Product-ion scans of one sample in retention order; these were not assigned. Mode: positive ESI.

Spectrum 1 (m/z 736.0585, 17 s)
115.038,11; 622.035,5; 644.011,100; 645.013,16

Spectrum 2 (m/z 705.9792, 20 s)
84.082,4; 582.014,7; 602.021,26; 622.032,9; 644.011,100; 645.012,15; 686.971,6; 705.981,46

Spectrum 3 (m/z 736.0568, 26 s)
115.036,7; 116.040,6; 131.001,21; 149.012,8; 377.019,24; 602.016,7; 622.029,59; 623.028,9; 644.010,100; 644.999,13

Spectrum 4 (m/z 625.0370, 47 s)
393.971,2; 455.988,2; 475.994,2; 477.990,4; 540.006,11; 558.016,4; 622.029,100; 623.032,17

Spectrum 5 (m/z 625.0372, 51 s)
393.971,2; 475.995,2; 477.990,4; 540.006,11; 558.017,3; 622.029,100; 623.032,17

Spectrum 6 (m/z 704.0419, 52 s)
602.023,17; 622.038,5; 644.008,100; 645.019,12

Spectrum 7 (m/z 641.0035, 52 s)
602.020,100; 603.021,40

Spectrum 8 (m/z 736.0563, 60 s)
115.038,6; 131.001,31; 149.010,8; 377.015,9; 602.016,5; 622.029,43; 623.033,6; 644.009,100; 645.014,19

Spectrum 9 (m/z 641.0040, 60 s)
307.489,44; 602.024,100

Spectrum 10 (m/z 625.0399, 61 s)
393.970,2; 455.987,2; 475.993,2; 477.989,4; 540.006,11; 558.017,4; 622.029,100; 623.031,17

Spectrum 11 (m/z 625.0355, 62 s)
393.971,3; 455.987,2; 475.994,2; 477.990,4; 540.006,10; 558.016,4; 622.029,100; 623.032,18

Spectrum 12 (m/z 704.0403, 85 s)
540.013,8; 602.021,10; 603.015,5; 622.027,5; 644.008,100; 645.011,12

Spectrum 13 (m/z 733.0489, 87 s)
131.001,16; 149.013,8; 377.015,23; 622.028,43; 623.031,7; 644.009,100; 645.011,10

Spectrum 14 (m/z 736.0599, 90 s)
115.036,6; 131.002,12; 149.011,6; 377.020,5; 602.027,10; 622.027,36; 644.009,100; 645.010,11

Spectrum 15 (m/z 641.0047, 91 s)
602.022,100; 603.016,25; 617.968,27; 622.024,26

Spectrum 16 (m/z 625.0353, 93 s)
393.971,2; 475.994,2; 477.989,4; 540.006,11; 558.016,4; 622.029,100; 623.032,17

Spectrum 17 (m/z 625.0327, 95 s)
393.971,2; 455.988,2; 475.994,3; 477.989,4; 540.006,12; 558.017,4; 622.029,100; 623.033,17

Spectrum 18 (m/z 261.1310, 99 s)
131.004,10; 149.012,11; 158.924,5; 261.130,100

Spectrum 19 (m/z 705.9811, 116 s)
602.023,8; 622.025,7; 644.009,100; 645.012,15; 705.983,18

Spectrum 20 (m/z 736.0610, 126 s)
115.038,7; 131.001,25; 132.004,6; 149.015,7; 377.015,12; 622.029,50; 623.026,6; 644.008,100; 645.006,10

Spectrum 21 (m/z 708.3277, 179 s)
147.045,20; 151.039,43; 396.181,79; 397.186,25; 467.253,30; 468.259,18; 611.278,18; 613.292,99; 614.299,33; 708.327,100

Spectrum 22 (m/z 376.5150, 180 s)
98.974,8; 125.059,9; 131.001,10; 137.059,17; 151.040,100; 153.056,17; 193.049,18; 229.050,8; 259.097,63; 260.104,17

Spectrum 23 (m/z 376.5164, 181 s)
81.071,9; 112.989,10; 131.001,19; 147.042,13; 151.040,100; 152.045,36; 153.045,9; 193.049,10; 202.108,22; 259.098,15

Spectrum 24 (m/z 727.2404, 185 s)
151.039,100; 152.043,11; 153.056,8; 179.073,7; 379.119,12; 380.122,6; 381.130,35; 395.112,27; 396.113,6; 557.176,6

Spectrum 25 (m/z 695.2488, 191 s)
137.060,21; 151.039,100; 151.075,7; 163.039,7; 211.061,7; 259.096,11; 277.087,6; 309.112,15; 471.142,20; 472.149,7

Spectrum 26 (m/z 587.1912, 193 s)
137.059,14; 151.039,100; 152.042,11; 175.038,16; 199.037,11; 231.066,19; 259.096,11; 297.110,16; 321.113,13; 558.017,14

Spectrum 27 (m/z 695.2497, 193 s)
137.060,22; 151.039,100; 152.041,12; 163.039,6; 193.049,4; 259.097,15; 277.086,6; 309.111,11; 471.146,11; 481.171,4

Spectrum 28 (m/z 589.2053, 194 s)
137.060,48; 151.039,100; 152.042,12; 199.038,15; 203.069,11; 231.066,37; 257.085,11; 297.112,36; 321.114,24; 429.134,13

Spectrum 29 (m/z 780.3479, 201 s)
147.044,11; 151.039,12; 208.098,22; 410.202,8; 616.301,20; 617.309,7; 634.314,100; 635.315,58; 636.318,10; 777.289,9

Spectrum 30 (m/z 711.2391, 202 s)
89.062,10; 102.068,10; 124.082,8; 133.085,20; 137.060,9; 151.040,100; 152.044,9; 153.053,11; 233.081,15; 259.097,15

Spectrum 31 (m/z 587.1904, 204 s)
151.039,100; 152.042,6; 223.076,5; 255.101,17; 256.104,5; 283.096,21; 284.101,4; 389.139,3; 407.150,12; 558.022,4

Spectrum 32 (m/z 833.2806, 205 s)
151.039,100; 152.042,7; 153.056,13; 259.096,7; 325.109,6; 529.182,5; 679.214,5; 681.234,14; 682.241,8; 693.225,4

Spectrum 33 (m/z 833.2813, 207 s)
151.039,100; 152.043,6; 153.053,13; 259.095,9; 325.101,8; 339.120,4; 449.117,4; 681.232,18; 682.241,7; 813.253,10

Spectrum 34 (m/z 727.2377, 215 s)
137.059,6; 151.038,100; 152.044,10; 195.077,4; 259.095,4; 293.079,4; 386.118,4; 551.173,4; 622.039,7; 724.275,4

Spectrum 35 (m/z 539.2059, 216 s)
137.060,10; 151.039,100; 152.042,5; 175.076,5; 191.070,12; 317.117,6; 335.127,5; 347.128,5; 349.142,6; 359.128,6

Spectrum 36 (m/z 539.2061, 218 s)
137.060,78; 151.039,100; 175.076,37; 191.070,61; 317.117,37; 321.113,43; 333.113,34; 335.128,25; 347.127,33; 349.144,25

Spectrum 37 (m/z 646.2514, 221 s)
137.060,16; 175.075,6; 187.075,16; 201.091,17; 297.113,100; 298.116,17; 299.125,7; 321.113,13; 333.112,12; 335.127,16

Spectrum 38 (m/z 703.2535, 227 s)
151.040,13; 187.151,6; 557.094,4; 602.044,4; 622.024,5; 644.004,10; 644.371,4; 701.236,9; 703.247,100

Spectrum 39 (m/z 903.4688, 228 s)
70.064,3; 111.071,2; 151.039,12; 186.076,3; 283.101,2; 325.108,2; 704.249,3; 748.391,2; 903.471,100

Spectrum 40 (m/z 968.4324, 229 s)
151.039,5; 396.182,17; 465.240,7; 670.354,5; 816.388,6; 820.381,11; 822.397,100; 823.399,58; 824.398,19; 968.434,21

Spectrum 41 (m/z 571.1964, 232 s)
137.060,77; 151.040,100; 175.039,18; 199.075,15; 362.118,9; 364.129,9; 390.146,13; 401.137,22; 525.192,24; 571.193,21

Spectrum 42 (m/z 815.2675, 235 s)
151.039,100; 152.044,9; 153.054,71; 325.107,15; 497.162,17; 498.165,9; 499.175,11; 511.177,9; 538.160,8; 663.228,17

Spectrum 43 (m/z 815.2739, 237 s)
151.039,100; 153.055,43; 311.088,15; 312.096,9; 319.099,11; 327.086,25; 351.126,14; 497.159,18; 498.167,12; 663.217,11

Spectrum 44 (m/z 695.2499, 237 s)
137.060,9; 151.038,100; 233.082,8; 307.095,14; 308.104,8; 323.136,10; 326.111,11; 339.119,29; 351.119,14; 693.229,11

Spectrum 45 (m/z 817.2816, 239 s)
151.039,100; 152.042,19; 153.054,95; 154.058,17; 339.124,16; 497.162,43; 499.174,17; 662.217,22; 663.224,23; 665.234,16

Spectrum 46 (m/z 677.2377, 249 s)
137.059,32; 151.039,100; 293.080,47; 294.084,16; 319.096,35; 323.126,18; 325.108,39; 351.120,25; 526.198,32; 677.239,43

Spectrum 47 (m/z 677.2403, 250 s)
137.060,50; 151.039,100; 293.081,44; 319.097,19; 325.108,43; 337.144,55; 364.130,45; 526.197,36; 527.207,32; 677.237,25

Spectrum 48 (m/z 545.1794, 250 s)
137.062,7; 151.039,100; 152.042,7; 221.118,8; 333.112,10; 337.108,8; 364.129,18; 365.135,15; 527.165,5; 545.177,10

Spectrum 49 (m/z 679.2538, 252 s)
137.060,85; 151.039,80; 159.043,25; 297.112,22; 351.157,100; 362.116,25; 364.130,65; 525.189,37; 526.198,29; 527.205,26

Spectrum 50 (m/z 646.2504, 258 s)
137.060,39; 187.074,49; 201.091,40; 297.113,100; 298.114,18; 299.126,17; 321.115,16; 333.111,29; 335.126,26; 521.195,19

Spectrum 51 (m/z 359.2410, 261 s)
95.085,4; 119.086,5; 121.101,6; 133.101,13; 135.119,4; 137.060,10; 215.179,4; 261.189,4; 359.241,100

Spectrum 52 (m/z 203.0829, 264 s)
122.038,7; 123.045,55; 137.060,51; 138.068,12; 145.066,7; 151.022,7; 160.992,100; 161.994,7; 179.002,57; 197.011,32

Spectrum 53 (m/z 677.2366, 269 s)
137.058,19; 151.040,100; 152.040,14; 259.097,18; 307.096,13; 339.120,32; 340.128,14; 362.113,12; 499.176,19; 677.233,13

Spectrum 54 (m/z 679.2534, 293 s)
137.060,13; 151.039,28; 275.102,7; 293.117,8; 310.116,11; 325.144,100; 326.149,29; 364.136,7; 527.206,8; 679.259,8

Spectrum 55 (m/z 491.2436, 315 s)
137.060,100; 138.064,15; 151.077,7; 159.080,6; 163.074,10; 165.091,11; 175.073,9; 189.092,22; 205.125,7; 299.128,7

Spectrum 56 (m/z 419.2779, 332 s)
129.050,5; 171.005,4; 277.068,8; 417.227,14; 419.277,100

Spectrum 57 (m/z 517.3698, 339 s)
517.294,5; 517.371,100

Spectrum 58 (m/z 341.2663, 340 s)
211.073,5; 292.073,6; 296.110,5; 307.094,11; 341.266,100

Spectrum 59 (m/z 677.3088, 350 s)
151.077,5; 159.042,28; 160.044,4; 213.087,15; 349.141,54; 350.151,12; 351.156,100; 352.160,30; 675.294,6; 677.305,62

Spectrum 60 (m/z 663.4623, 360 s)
494.488,3; 622.026,12; 660.581,4; 663.465,100

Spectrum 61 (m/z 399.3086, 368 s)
115.962,28; 116.970,6; 117.961,10; 149.987,9; 229.920,7; 239.176,7; 247.929,8; 342.112,11; 393.972,7; 399.308,100

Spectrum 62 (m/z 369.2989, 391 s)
368.426,11; 369.298,100; 369.354,3

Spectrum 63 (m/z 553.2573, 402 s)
142.938,16; 144.930,2; 419.181,3; 550.628,26; 551.631,19; 553.255,100

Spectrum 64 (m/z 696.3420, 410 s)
525.179,4; 581.242,14; 582.245,4; 637.304,10; 638.306,4; 659.287,100; 660.290,20

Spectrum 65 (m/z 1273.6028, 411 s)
525.187,4; 581.247,43; 582.242,15; 583.262,3; 637.307,100; 638.308,45; 639.304,7; 659.288,15; 660.285,5

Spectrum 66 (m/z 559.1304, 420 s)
184.889,3; 223.064,3; 356.077,3; 357.066,3; 559.131,100

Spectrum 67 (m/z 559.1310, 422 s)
223.065,3; 225.060,4; 264.268,3; 287.011,3; 559.131,100

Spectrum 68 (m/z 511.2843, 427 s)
142.938,100; 144.934,4; 256.264,12; 341.301,10

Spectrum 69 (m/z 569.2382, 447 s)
142.937,18; 147.120,6; 164.920,100; 282.278,7; 548.531,16

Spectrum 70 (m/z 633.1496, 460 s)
223.066,2; 287.006,2; 300.063,2; 301.058,2; 355.067,4; 356.071,3; 357.069,7; 358.072,2; 372.106,2; 633.149,100

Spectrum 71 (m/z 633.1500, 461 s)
223.065,3; 224.065,3; 225.062,4; 283.048,2; 287.007,2; 355.068,3; 356.066,2; 357.067,8; 358.071,2; 633.149,100

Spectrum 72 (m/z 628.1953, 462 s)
164.920,22; 223.063,50; 266.998,32; 281.050,28; 285.011,29; 299.063,29; 355.069,100; 356.067,32; 371.102,21; 625.042,21

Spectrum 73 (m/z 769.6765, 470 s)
164.921,21; 179.002,32; 180.002,10; 194.995,16; 196.997,10; 213.009,19; 229.002,13; 264.848,18; 435.280,10; 769.676,100

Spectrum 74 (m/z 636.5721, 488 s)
164.919,6; 283.259,9; 311.296,7; 357.281,33; 620.630,9; 633.145,12; 634.151,10; 634.458,11; 634.555,6; 636.574,100

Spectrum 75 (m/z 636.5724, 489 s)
164.918,14; 261.180,7; 283.263,12; 311.293,9; 354.337,8; 357.278,29; 633.141,13; 634.149,17; 634.447,17; 636.572,100

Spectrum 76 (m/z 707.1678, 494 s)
164.921,6; 184.073,6; 223.062,2; 299.061,2; 343.021,3; 356.074,3; 357.067,5; 360.031,2; 431.087,3; 707.168,100

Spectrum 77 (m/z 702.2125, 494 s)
184.074,27; 223.065,40; 281.051,21; 285.010,27; 299.062,36; 355.069,100; 356.069,40; 359.029,29; 371.101,35; 429.090,34

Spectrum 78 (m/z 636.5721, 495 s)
164.922,8; 311.302,10; 357.268,7; 358.311,7; 620.627,8; 621.639,7; 633.150,12; 634.151,11; 634.445,16; 636.572,100

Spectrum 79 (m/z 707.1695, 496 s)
142.937,3; 164.921,3; 223.062,3; 299.061,2; 355.068,5; 356.072,4; 357.069,8; 361.029,3; 431.084,3; 707.169,100

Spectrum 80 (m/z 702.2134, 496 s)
184.073,24; 223.065,50; 285.009,28; 299.061,42; 341.017,36; 355.070,100; 356.070,50; 359.030,34; 371.103,29; 429.092,30

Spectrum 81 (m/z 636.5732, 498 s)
164.921,11; 266.285,4; 284.295,7; 354.368,6; 358.311,16; 620.633,9; 633.155,10; 634.148,12; 634.445,8; 636.572,100

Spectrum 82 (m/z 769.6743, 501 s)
164.987,7; 179.001,34; 194.996,26; 197.012,16; 210.992,9; 213.005,11; 214.988,8; 229.003,15; 435.276,11; 769.674,100

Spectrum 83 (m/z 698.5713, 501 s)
184.073,13; 281.051,13; 285.011,12; 323.275,30; 341.281,52; 342.284,20; 355.067,23; 416.316,100; 417.320,35; 695.542,14

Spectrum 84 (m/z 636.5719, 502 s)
266.284,7; 283.262,8; 311.295,9; 354.376,10; 358.313,10; 620.635,24; 633.147,8; 634.153,13; 634.445,14; 636.572,100

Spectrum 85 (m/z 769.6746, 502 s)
164.987,12; 179.002,35; 180.981,15; 194.996,26; 197.011,17; 210.992,11; 213.006,16; 214.987,7; 229.005,15; 769.675,100

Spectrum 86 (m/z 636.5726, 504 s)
266.283,9; 284.296,15; 354.377,12; 380.335,10; 620.635,25; 621.636,13; 633.151,16; 634.150,14; 634.445,9; 636.572,100

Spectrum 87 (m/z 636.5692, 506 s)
164.920,7; 284.299,11; 354.367,6; 380.335,6; 620.636,17; 633.149,12; 634.149,10; 634.438,8; 634.555,6; 636.570,100

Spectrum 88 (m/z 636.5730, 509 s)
283.264,8; 311.292,8; 354.379,9; 380.332,11; 620.632,19; 621.632,8; 633.148,7; 634.146,7; 634.443,14; 636.569,100

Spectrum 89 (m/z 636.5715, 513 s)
266.286,9; 283.260,6; 284.293,11; 354.373,9; 380.333,8; 620.635,21; 621.634,10; 634.149,6; 634.440,8; 636.570,100

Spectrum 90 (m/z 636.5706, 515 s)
266.282,6; 284.294,20; 354.375,8; 380.334,6; 620.633,25; 621.633,10; 633.152,7; 634.148,6; 634.448,8; 636.572,100

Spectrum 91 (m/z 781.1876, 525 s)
223.065,4; 281.052,4; 355.070,10; 356.070,12; 357.069,11; 359.028,4; 371.100,4; 373.097,4; 431.084,4; 781.187,100

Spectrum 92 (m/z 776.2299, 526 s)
223.064,27; 281.051,27; 299.063,31; 341.018,16; 355.070,100; 356.071,31; 357.067,15; 359.029,24; 371.100,33; 429.088,16

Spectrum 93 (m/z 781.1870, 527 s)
223.065,7; 281.050,4; 299.065,7; 355.070,14; 356.069,12; 357.068,14; 359.031,5; 361.026,4; 431.085,5; 781.187,100

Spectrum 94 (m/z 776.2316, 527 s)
223.064,26; 281.050,25; 285.010,17; 299.062,35; 341.018,19; 355.071,100; 356.071,35; 359.031,26; 371.101,26; 429.087,23

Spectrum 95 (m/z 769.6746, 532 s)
179.002,29; 180.001,8; 180.982,14; 194.995,23; 197.012,15; 210.991,11; 213.008,13; 229.001,16; 435.281,9; 769.673,100

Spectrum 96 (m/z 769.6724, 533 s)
164.986,15; 179.001,33; 180.002,7; 180.981,9; 194.996,28; 197.012,16; 210.991,9; 213.006,13; 229.001,13; 769.675,100

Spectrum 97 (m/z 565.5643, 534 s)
264.270,27; 281.296,17; 282.278,100; 283.283,15; 299.305,20; 309.327,17; 310.311,76; 311.313,17; 548.542,16; 550.559,18

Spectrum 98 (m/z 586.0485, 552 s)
308.283,5; 331.959,8; 393.969,6; 413.977,11; 455.977,7; 475.999,14; 495.997,6; 558.019,100; 559.025,11; 586.046,33

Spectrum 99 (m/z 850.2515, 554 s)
223.064,31; 281.051,18; 299.064,19; 341.019,18; 355.069,100; 356.071,40; 357.068,22; 359.028,26; 371.102,36; 429.089,25

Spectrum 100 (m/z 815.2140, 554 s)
221.085,25; 239.095,25; 281.051,36; 285.009,18; 299.061,37; 355.070,100; 356.070,41; 357.067,18; 359.028,22; 415.037,21
